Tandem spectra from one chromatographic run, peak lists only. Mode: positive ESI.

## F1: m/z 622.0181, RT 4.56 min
[
85.065 : 79
103.078 : 83
131.113 : 88
147.100 : 71
161.117 : 90
289.958 : 81
297.173 : 76
394.212 : 77
430.865 : 100
616.635 : 71
]

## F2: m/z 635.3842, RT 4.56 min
[
89.060 : 33
103.073 : 100
117.091 : 51
121.089 : 32
133.087 : 50
158.091 : 28
271.159 : 31
480.279 : 27
523.326 : 28
609.468 : 28
]

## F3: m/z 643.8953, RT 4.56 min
[
99.089 : 17
103.076 : 100
133.090 : 49
178.120 : 16
393.185 : 17
403.244 : 17
485.789 : 16
507.848 : 19
641.614 : 16
643.903 : 48
]

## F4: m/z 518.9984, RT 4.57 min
[
334.171 : 12
429.952 : 12
495.286 : 14
498.487 : 51
498.651 : 13
507.494 : 100
507.994 : 27
516.260 : 14
517.001 : 16
517.312 : 16
]

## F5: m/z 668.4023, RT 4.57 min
[
103.076 : 21
147.103 : 16
173.097 : 14
283.188 : 11
581.567 : 10
637.744 : 10
646.009 : 11
665.923 : 18
666.419 : 24
668.395 : 100
]

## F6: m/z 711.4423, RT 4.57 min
[
103.076 : 25
147.104 : 14
281.181 : 11
522.922 : 13
526.313 : 11
546.025 : 10
644.829 : 13
668.899 : 14
709.338 : 11
711.443 : 100
]

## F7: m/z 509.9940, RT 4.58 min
[
133.083 : 36
176.954 : 30
177.114 : 29
180.107 : 26
395.484 : 29
424.477 : 23
446.944 : 23
498.491 : 81
498.993 : 26
507.497 : 100
]

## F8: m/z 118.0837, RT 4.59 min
[
115.501 : 25
118.086 : 100
]

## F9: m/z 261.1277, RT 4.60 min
[
124.117 : 20
144.960 : 26
145.094 : 41
194.959 : 23
209.945 : 25
240.233 : 100
240.923 : 26
247.942 : 30
249.140 : 25
258.140 : 53
]

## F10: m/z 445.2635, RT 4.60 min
[
103.075 : 12
147.108 : 15
160.988 : 15
206.046 : 70
239.144 : 12
240.232 : 100
241.237 : 30
307.271 : 30
313.995 : 15
436.842 : 13
]

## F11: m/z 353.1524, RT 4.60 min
[
79.055 : 12
123.113 : 8
136.044 : 12
147.117 : 12
221.115 : 16
242.904 : 9
272.878 : 11
278.910 : 12
314.834 : 12
353.152 : 100
]

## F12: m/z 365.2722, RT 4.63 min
[
240.233 : 17
243.097 : 3
262.216 : 4
263.213 : 3
307.265 : 11
320.993 : 3
328.885 : 5
344.869 : 3
352.992 : 5
365.275 : 100
]

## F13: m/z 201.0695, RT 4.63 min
[
156.981 : 60
183.099 : 100
184.974 : 71
193.040 : 41
]

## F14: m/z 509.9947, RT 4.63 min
[
103.074 : 100
133.085 : 88
147.100 : 88
158.091 : 36
161.112 : 47
229.918 : 57
398.868 : 29
498.487 : 64
507.499 : 89
508.274 : 37
]

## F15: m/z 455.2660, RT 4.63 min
[
103.074 : 18
117.092 : 10
131.110 : 19
320.894 : 12
377.217 : 10
409.182 : 12
414.280 : 11
439.235 : 10
452.259 : 18
455.272 : 100
]

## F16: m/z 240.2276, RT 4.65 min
[
125.860 : 2
143.084 : 6
161.128 : 4
171.058 : 8
177.054 : 9
193.145 : 8
202.121 : 14
217.125 : 10
240.231 : 100
]

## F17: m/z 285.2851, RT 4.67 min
[
240.232 : 67
241.232 : 12
267.102 : 3
285.288 : 100
]

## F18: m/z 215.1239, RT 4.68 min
[
105.054 : 100
106.060 : 12
120.979 : 8
184.942 : 5
215.127 : 9
]

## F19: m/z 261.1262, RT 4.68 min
[
120.043 : 8
154.952 : 8
159.008 : 8
203.094 : 6
258.240 : 7
259.158 : 6
259.248 : 8
261.128 : 100
]

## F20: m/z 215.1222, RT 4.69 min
[
105.055 : 100
105.098 : 18
106.055 : 14
204.961 : 20
215.123 : 11
]

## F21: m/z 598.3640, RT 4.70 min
[
103.076 : 100
104.073 : 36
117.088 : 35
133.085 : 78
147.102 : 35
161.116 : 88
235.156 : 37
237.165 : 33
249.177 : 30
331.926 : 31
]

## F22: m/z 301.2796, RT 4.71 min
[
240.231 : 100
241.233 : 23
]

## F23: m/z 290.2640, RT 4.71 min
[
83.019 : 5
159.113 : 5
233.896 : 4
242.246 : 32
245.961 : 5
248.941 : 4
259.266 : 6
270.925 : 10
288.293 : 12
290.267 : 100
]

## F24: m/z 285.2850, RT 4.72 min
[
187.166 : 5
237.210 : 6
240.231 : 73
240.291 : 4
242.247 : 7
245.909 : 12
285.287 : 100
]

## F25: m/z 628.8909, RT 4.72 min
[
117.093 : 88
147.094 : 68
151.122 : 66
169.116 : 98
355.885 : 83
369.372 : 82
415.996 : 74
438.831 : 81
491.443 : 96
627.366 : 100
]

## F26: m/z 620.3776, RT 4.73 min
[
103.074 : 93
117.093 : 58
133.084 : 100
147.097 : 90
161.116 : 69
180.104 : 89
301.810 : 62
384.304 : 50
428.842 : 66
487.461 : 49
]

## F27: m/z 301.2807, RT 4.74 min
[
133.089 : 8
192.875 : 9
193.047 : 7
240.230 : 100
241.238 : 21
261.141 : 5
266.973 : 5
272.133 : 5
283.162 : 5
301.283 : 75
]

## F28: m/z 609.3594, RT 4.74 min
[
117.093 : 19
265.159 : 19
389.896 : 21
486.879 : 20
497.814 : 29
579.210 : 18
581.759 : 20
606.878 : 43
607.374 : 18
609.358 : 100
]

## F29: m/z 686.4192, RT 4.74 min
[
117.086 : 76
131.107 : 100
147.102 : 75
209.138 : 49
225.120 : 51
231.142 : 61
323.207 : 49
424.840 : 52
486.168 : 48
574.000 : 46
]

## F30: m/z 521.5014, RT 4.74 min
[
89.059 : 35
103.074 : 60
133.087 : 45
177.108 : 26
211.039 : 31
304.326 : 24
424.477 : 26
498.504 : 100
507.499 : 96
508.024 : 29
]

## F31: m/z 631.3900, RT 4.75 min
[
103.076 : 51
133.086 : 100
224.127 : 58
290.018 : 52
295.836 : 51
367.383 : 61
377.133 : 51
521.364 : 51
593.745 : 60
629.400 : 53
]

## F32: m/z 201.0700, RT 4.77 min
[
99.983 : 74
159.968 : 50
177.030 : 61
182.097 : 100
183.086 : 59
]

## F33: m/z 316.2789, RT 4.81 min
[
214.220 : 5
250.254 : 18
260.238 : 12
262.248 : 6
278.245 : 11
280.263 : 100
281.270 : 10
298.274 : 26
299.276 : 7
316.282 : 12
]

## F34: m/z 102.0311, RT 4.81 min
[
84.966 : 17
88.023 : 100
97.028 : 64
]

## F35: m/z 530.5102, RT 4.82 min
[
103.079 : 11
133.082 : 14
147.097 : 10
191.125 : 9
204.152 : 10
281.885 : 10
341.878 : 11
368.997 : 10
528.318 : 100
528.820 : 48
]

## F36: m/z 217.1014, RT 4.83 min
[
157.079 : 10
188.097 : 6
193.082 : 9
217.104 : 100
]

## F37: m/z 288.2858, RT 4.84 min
[
88.075 : 5
106.083 : 5
109.064 : 5
240.912 : 6
249.131 : 5
255.914 : 4
268.150 : 4
269.917 : 4
280.861 : 5
288.288 : 100
]

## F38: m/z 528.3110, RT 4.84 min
[
103.074 : 17
117.090 : 9
133.082 : 7
147.101 : 9
161.117 : 5
507.499 : 8
518.999 : 9
525.840 : 8
526.312 : 6
528.317 : 100
]

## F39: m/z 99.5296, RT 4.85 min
[
80.994 : 31
88.022 : 100
91.027 : 57
]

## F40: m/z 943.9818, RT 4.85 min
[
209.016 : 2
352.091 : 2
583.123 : 3
762.852 : 2
772.692 : 2
935.499 : 2
940.633 : 6
940.689 : 3
941.632 : 8
943.992 : 100
]

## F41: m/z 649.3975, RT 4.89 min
[
103.074 : 100
117.090 : 38
133.085 : 32
161.113 : 40
272.733 : 23
289.161 : 24
471.793 : 23
474.335 : 24
610.746 : 25
639.233 : 24
]

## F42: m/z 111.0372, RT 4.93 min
[
88.022 : 59
97.027 : 100
99.017 : 51
109.036 : 52
]

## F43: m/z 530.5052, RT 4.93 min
[
89.057 : 55
117.089 : 52
133.091 : 42
355.340 : 49
488.493 : 39
507.475 : 38
514.358 : 43
528.001 : 46
528.321 : 100
528.822 : 69
]

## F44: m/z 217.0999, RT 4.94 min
[
154.014 : 9
157.044 : 6
217.102 : 100
]

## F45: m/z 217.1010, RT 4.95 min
[
168.042 : 85
183.100 : 91
200.964 : 100
]

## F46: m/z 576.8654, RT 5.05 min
[
89.059 : 22
103.075 : 96
117.091 : 100
133.088 : 52
147.103 : 51
148.106 : 21
161.114 : 38
177.109 : 44
574.384 : 30
576.867 : 90
]

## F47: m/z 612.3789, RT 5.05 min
[
89.060 : 21
103.076 : 100
117.089 : 71
133.084 : 20
147.102 : 67
161.115 : 21
191.126 : 44
209.132 : 21
565.329 : 19
610.362 : 20
]

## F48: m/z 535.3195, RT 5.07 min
[
103.075 : 27
117.092 : 15
131.107 : 7
216.135 : 8
285.162 : 6
432.396 : 7
443.081 : 7
532.830 : 17
533.351 : 14
535.324 : 100
]

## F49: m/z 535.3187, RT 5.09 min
[
103.077 : 7
117.093 : 17
133.084 : 8
435.248 : 7
461.265 : 12
484.806 : 8
532.318 : 28
532.855 : 9
533.327 : 9
535.324 : 100
]

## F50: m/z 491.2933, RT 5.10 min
[
103.075 : 14
133.088 : 9
216.143 : 8
223.137 : 9
305.120 : 9
306.886 : 9
398.860 : 7
488.296 : 13
488.824 : 8
491.298 : 100
]

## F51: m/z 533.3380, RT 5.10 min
[
103.074 : 100
117.093 : 44
133.082 : 33
147.101 : 37
187.130 : 31
194.120 : 30
205.138 : 31
213.140 : 25
224.125 : 26
253.156 : 26
]

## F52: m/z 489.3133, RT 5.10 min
[
103.076 : 100
147.101 : 38
161.100 : 38
161.123 : 39
177.112 : 83
191.127 : 48
223.114 : 47
312.901 : 38
379.019 : 41
445.339 : 39
]

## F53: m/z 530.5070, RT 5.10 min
[
103.076 : 100
117.089 : 53
133.088 : 30
175.134 : 44
226.891 : 38
311.851 : 34
352.804 : 32
417.833 : 34
509.135 : 36
510.001 : 38
]

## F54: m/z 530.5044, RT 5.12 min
[
89.061 : 27
103.073 : 34
117.091 : 100
133.084 : 28
147.103 : 58
221.140 : 40
347.963 : 32
505.800 : 22
507.503 : 57
519.508 : 27
]

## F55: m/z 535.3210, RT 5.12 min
[
89.055 : 10
272.918 : 9
398.857 : 11
420.333 : 11
430.872 : 11
484.152 : 12
528.847 : 10
532.307 : 17
533.366 : 9
535.327 : 100
]

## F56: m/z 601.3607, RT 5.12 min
[
133.086 : 73
147.099 : 100
287.337 : 67
440.348 : 72
445.753 : 75
447.394 : 66
476.817 : 68
492.125 : 77
494.914 : 85
599.396 : 82
]

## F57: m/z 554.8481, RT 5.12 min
[
117.090 : 88
161.112 : 87
180.103 : 51
187.123 : 42
311.203 : 41
396.961 : 60
471.773 : 43
534.028 : 67
552.382 : 100
552.500 : 44
]

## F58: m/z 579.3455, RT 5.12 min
[
180.106 : 16
372.329 : 17
399.761 : 16
411.166 : 16
428.831 : 17
435.444 : 20
552.829 : 17
577.331 : 21
577.382 : 20
579.352 : 100
]

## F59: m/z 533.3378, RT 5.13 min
[
87.044 : 100
270.874 : 75
274.109 : 62
280.187 : 69
309.871 : 66
345.237 : 72
391.845 : 64
419.827 : 63
422.988 : 67
489.306 : 71
]

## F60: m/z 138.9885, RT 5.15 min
[
84.961 : 27
85.962 : 13
101.946 : 18
102.970 : 86
118.006 : 40
120.983 : 100
]

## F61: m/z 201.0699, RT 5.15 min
[
158.074 : 14
178.973 : 13
201.073 : 100
]

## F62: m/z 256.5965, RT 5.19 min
[
107.086 : 57
117.093 : 29
161.060 : 29
169.053 : 42
177.098 : 37
178.062 : 30
185.007 : 35
236.090 : 55
245.095 : 100
254.097 : 64
]

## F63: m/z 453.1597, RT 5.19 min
[
134.091 : 42
229.065 : 36
244.805 : 45
268.178 : 38
268.263 : 100
270.916 : 40
409.177 : 42
415.890 : 36
421.878 : 40
451.322 : 67
]

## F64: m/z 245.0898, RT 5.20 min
[
107.083 : 37
135.079 : 100
169.051 : 78
177.002 : 38
189.011 : 56
211.086 : 49
215.037 : 71
223.932 : 73
226.022 : 41
236.082 : 49
]

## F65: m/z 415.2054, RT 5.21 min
[
91.041 : 11
119.085 : 100
135.081 : 13
299.901 : 16
330.899 : 8
366.966 : 9
374.918 : 7
393.168 : 9
413.276 : 14
415.211 : 19
]

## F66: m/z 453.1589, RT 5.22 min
[
89.063 : 51
147.100 : 98
160.062 : 47
191.126 : 85
247.081 : 43
293.091 : 42
318.839 : 46
425.487 : 42
438.342 : 46
453.165 : 100
]

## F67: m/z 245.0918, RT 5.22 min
[
111.117 : 71
195.017 : 67
204.799 : 30
205.141 : 55
223.151 : 67
226.087 : 63
232.151 : 100
]

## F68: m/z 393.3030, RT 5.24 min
[
133.084 : 100
257.084 : 73
265.104 : 64
269.022 : 61
290.240 : 73
318.847 : 50
333.685 : 54
335.308 : 70
385.359 : 52
391.303 : 76
]

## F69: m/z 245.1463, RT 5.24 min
[
131.975 : 56
133.970 : 76
192.137 : 23
205.210 : 16
214.156 : 100
214.201 : 70
215.021 : 40
243.099 : 41
]

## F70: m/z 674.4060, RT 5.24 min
[
89.058 : 10
103.072 : 9
117.093 : 14
133.086 : 22
147.106 : 13
209.143 : 9
359.204 : 9
671.919 : 13
672.438 : 25
674.415 : 100
]

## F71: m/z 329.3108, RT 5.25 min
[
268.263 : 100
269.265 : 17
329.315 : 63
]

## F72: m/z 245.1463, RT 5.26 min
[
133.967 : 15
156.050 : 18
183.031 : 3
221.026 : 13
223.153 : 14
245.147 : 100
]

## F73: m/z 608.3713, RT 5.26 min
[
103.074 : 4
143.084 : 5
147.102 : 11
161.117 : 6
187.133 : 8
559.081 : 5
605.367 : 7
605.889 : 14
606.405 : 10
608.374 : 100
]

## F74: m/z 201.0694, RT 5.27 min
[
146.960 : 6
176.982 : 19
201.073 : 100
]

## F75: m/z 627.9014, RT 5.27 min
[
103.075 : 100
117.089 : 98
131.107 : 61
147.106 : 100
215.135 : 31
236.155 : 30
323.714 : 32
416.001 : 28
560.769 : 31
565.338 : 33
]

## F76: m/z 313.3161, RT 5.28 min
[
99.984 : 7
190.058 : 9
264.887 : 9
268.266 : 100
269.266 : 28
269.861 : 15
276.901 : 7
277.220 : 7
288.924 : 8
311.243 : 8
]

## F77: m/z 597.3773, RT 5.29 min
[
97.993 : 58
103.076 : 62
117.096 : 68
118.094 : 67
147.094 : 95
163.084 : 48
177.108 : 48
191.127 : 62
371.236 : 54
595.345 : 100
]

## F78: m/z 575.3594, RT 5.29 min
[
103.075 : 100
117.091 : 72
133.087 : 37
147.099 : 32
148.105 : 30
235.151 : 23
261.143 : 23
402.046 : 24
465.918 : 24
572.625 : 23
]

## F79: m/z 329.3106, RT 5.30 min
[
268.262 : 100
269.264 : 12
329.315 : 83
]

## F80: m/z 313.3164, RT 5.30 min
[
223.912 : 8
253.063 : 5
254.898 : 5
268.261 : 100
269.268 : 28
271.093 : 6
290.912 : 9
313.319 : 66
]

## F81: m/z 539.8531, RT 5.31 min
[
103.074 : 75
117.089 : 100
147.102 : 71
161.118 : 69
231.971 : 40
235.152 : 43
394.889 : 70
489.854 : 55
507.491 : 80
508.009 : 40
]

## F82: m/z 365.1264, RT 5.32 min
[
89.060 : 5
227.150 : 5
239.131 : 24
257.144 : 14
275.155 : 32
276.155 : 8
293.161 : 19
347.119 : 18
348.131 : 5
365.131 : 100
]

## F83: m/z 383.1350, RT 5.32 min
[
104.070 : 6
239.129 : 29
257.144 : 40
275.154 : 48
293.163 : 9
347.122 : 16
359.244 : 7
365.130 : 100
366.137 : 17
381.099 : 6
]

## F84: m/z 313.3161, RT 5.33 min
[
86.092 : 8
151.149 : 9
169.156 : 8
227.996 : 8
265.900 : 8
268.262 : 81
269.269 : 23
295.009 : 11
311.238 : 10
313.319 : 100
]

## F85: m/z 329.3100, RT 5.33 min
[
148.988 : 100
201.176 : 10
233.069 : 13
243.863 : 10
243.877 : 10
268.264 : 96
269.262 : 28
276.887 : 11
311.164 : 12
313.210 : 10
]

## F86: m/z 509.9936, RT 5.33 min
[
89.060 : 52
176.065 : 35
193.094 : 34
277.127 : 39
451.486 : 39
454.929 : 48
467.458 : 33
498.491 : 62
499.529 : 42
507.500 : 100
]

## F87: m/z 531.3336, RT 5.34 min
[
103.077 : 100
117.091 : 45
133.086 : 52
177.112 : 47
239.150 : 42
365.136 : 44
391.230 : 43
434.766 : 43
502.160 : 46
507.483 : 57
]

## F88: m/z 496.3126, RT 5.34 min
[
103.074 : 100
117.091 : 54
117.106 : 48
161.114 : 36
187.117 : 35
229.048 : 31
365.143 : 30
382.878 : 30
401.131 : 33
429.798 : 34
]

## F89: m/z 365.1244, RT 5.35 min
[
239.129 : 14
257.141 : 13
259.161 : 3
275.155 : 30
277.187 : 5
293.163 : 14
311.166 : 3
332.998 : 4
347.117 : 12
365.129 : 100
]

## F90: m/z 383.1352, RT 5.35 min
[
239.129 : 13
257.142 : 41
275.150 : 15
276.155 : 10
293.162 : 13
347.123 : 43
365.130 : 95
366.131 : 12
367.137 : 6
383.139 : 100
]

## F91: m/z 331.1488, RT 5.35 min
[
121.099 : 5
148.986 : 100
149.063 : 14
226.215 : 7
268.262 : 28
269.270 : 12
272.868 : 6
298.200 : 7
329.314 : 16
329.361 : 5
]

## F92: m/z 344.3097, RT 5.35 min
[
102.109 : 14
105.035 : 14
163.029 : 16
262.214 : 13
288.265 : 16
308.290 : 100
309.295 : 17
324.043 : 15
326.303 : 38
344.314 : 18
]

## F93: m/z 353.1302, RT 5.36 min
[
87.040 : 6
147.097 : 6
177.168 : 5
191.099 : 4
249.111 : 6
269.877 : 7
281.947 : 8
331.358 : 4
345.908 : 6
353.135 : 100
]

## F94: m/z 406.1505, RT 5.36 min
[
239.131 : 34
257.146 : 27
275.147 : 44
293.160 : 19
360.312 : 20
365.124 : 100
370.873 : 19
383.143 : 91
384.137 : 16
399.114 : 27
]

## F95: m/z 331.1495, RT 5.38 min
[
148.986 : 100
149.059 : 38
268.264 : 33
284.895 : 20
298.879 : 20
299.918 : 19
312.925 : 12
329.210 : 13
329.320 : 20
331.148 : 55
]

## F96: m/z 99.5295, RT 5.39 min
[
88.024 : 100
96.998 : 22
97.026 : 87
]

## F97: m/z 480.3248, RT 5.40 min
[
103.075 : 29
133.086 : 63
160.037 : 24
175.096 : 30
195.161 : 29
258.169 : 95
308.218 : 28
309.279 : 36
418.382 : 26
480.332 : 100
]

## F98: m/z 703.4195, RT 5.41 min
[
103.073 : 100
189.104 : 48
205.135 : 44
219.105 : 41
330.230 : 45
482.144 : 41
536.777 : 46
695.067 : 44
695.276 : 58
700.940 : 41
]

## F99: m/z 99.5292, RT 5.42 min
[
88.027 : 34
91.026 : 38
97.027 : 100
97.990 : 31
]

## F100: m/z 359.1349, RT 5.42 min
[
136.919 : 20
154.931 : 16
190.946 : 10
256.234 : 10
323.118 : 24
324.841 : 9
341.129 : 100
349.876 : 9
357.178 : 10
359.139 : 47
]

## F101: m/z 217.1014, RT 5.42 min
[
101.054 : 9
198.951 : 7
205.969 : 12
206.071 : 17
215.261 : 8
217.103 : 100
]

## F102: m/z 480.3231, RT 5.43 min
[
125.095 : 39
258.163 : 60
267.118 : 39
308.222 : 100
309.239 : 47
356.961 : 50
373.206 : 45
399.326 : 64
416.880 : 52
477.328 : 43
]

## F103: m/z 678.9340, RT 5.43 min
[
103.076 : 64
147.106 : 52
149.109 : 46
177.111 : 54
187.112 : 52
441.769 : 40
547.293 : 40
615.706 : 38
676.464 : 36
678.938 : 100
]

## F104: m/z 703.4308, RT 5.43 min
[
117.087 : 14
161.115 : 11
176.132 : 10
179.133 : 13
235.152 : 10
509.802 : 12
616.738 : 15
700.947 : 14
701.351 : 10
703.432 : 100
]

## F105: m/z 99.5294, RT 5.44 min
[
79.015 : 19
80.976 : 7
83.063 : 17
87.004 : 23
88.023 : 100
]

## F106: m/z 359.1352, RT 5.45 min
[
154.932 : 9
172.942 : 13
190.953 : 26
208.966 : 13
305.108 : 21
323.116 : 10
341.130 : 100
342.135 : 18
343.145 : 11
359.140 : 92
]

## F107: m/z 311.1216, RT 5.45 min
[
103.039 : 13
142.939 : 17
144.941 : 10
160.948 : 10
269.923 : 13
283.889 : 14
294.053 : 10
295.168 : 9
309.203 : 19
311.124 : 100
]

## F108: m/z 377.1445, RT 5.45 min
[
187.133 : 18
190.952 : 41
254.905 : 18
300.898 : 18
305.114 : 33
311.123 : 25
341.130 : 88
357.088 : 16
359.140 : 100
361.141 : 14
]

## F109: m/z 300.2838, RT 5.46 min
[
91.055 : 32
111.082 : 18
200.131 : 13
233.900 : 14
253.248 : 9
264.262 : 10
282.243 : 11
282.278 : 100
283.172 : 13
284.182 : 11
]

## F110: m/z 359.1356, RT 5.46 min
[
190.955 : 11
263.879 : 7
291.899 : 7
305.106 : 7
323.123 : 16
341.130 : 100
342.132 : 21
347.113 : 7
357.254 : 7
359.139 : 87
]

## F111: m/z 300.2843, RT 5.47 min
[
93.073 : 2
99.040 : 2
104.068 : 7
205.925 : 2
214.928 : 2
245.101 : 2
252.273 : 2
270.921 : 4
282.279 : 13
300.288 : 100
]

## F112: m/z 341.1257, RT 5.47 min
[
136.924 : 41
172.942 : 42
181.052 : 52
190.953 : 51
258.080 : 42
262.918 : 55
264.895 : 37
267.174 : 58
305.101 : 43
339.256 : 100
]

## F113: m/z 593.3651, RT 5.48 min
[
103.075 : 10
147.098 : 11
194.118 : 9
344.982 : 10
391.224 : 12
402.960 : 9
565.316 : 13
590.911 : 11
591.387 : 12
593.366 : 100
]

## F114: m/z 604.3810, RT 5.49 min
[
89.059 : 25
103.075 : 100
117.098 : 41
177.109 : 21
299.177 : 25
305.150 : 19
343.215 : 21
405.799 : 19
525.845 : 19
584.014 : 26
]

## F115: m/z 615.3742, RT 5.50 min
[
107.071 : 47
131.105 : 60
161.117 : 56
433.049 : 51
530.767 : 50
536.550 : 49
595.082 : 56
603.256 : 68
612.912 : 60
613.363 : 100
]

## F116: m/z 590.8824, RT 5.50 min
[
103.076 : 100
107.071 : 53
117.087 : 70
175.131 : 77
264.170 : 53
282.166 : 68
444.488 : 52
461.286 : 55
535.303 : 53
588.931 : 54
]

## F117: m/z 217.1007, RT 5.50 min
[
202.476 : 2
215.021 : 11
217.103 : 100
]

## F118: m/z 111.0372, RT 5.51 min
[
85.062 : 13
97.028 : 100
99.011 : 22
]

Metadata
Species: Homo sapiens
MS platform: maXis
Clinical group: healthy
Method: C18 reverse phase, ESI positive, maXis
Material: facial skin swab
Extract: ethanol-water 1:1
Study: Shiseido skin samples
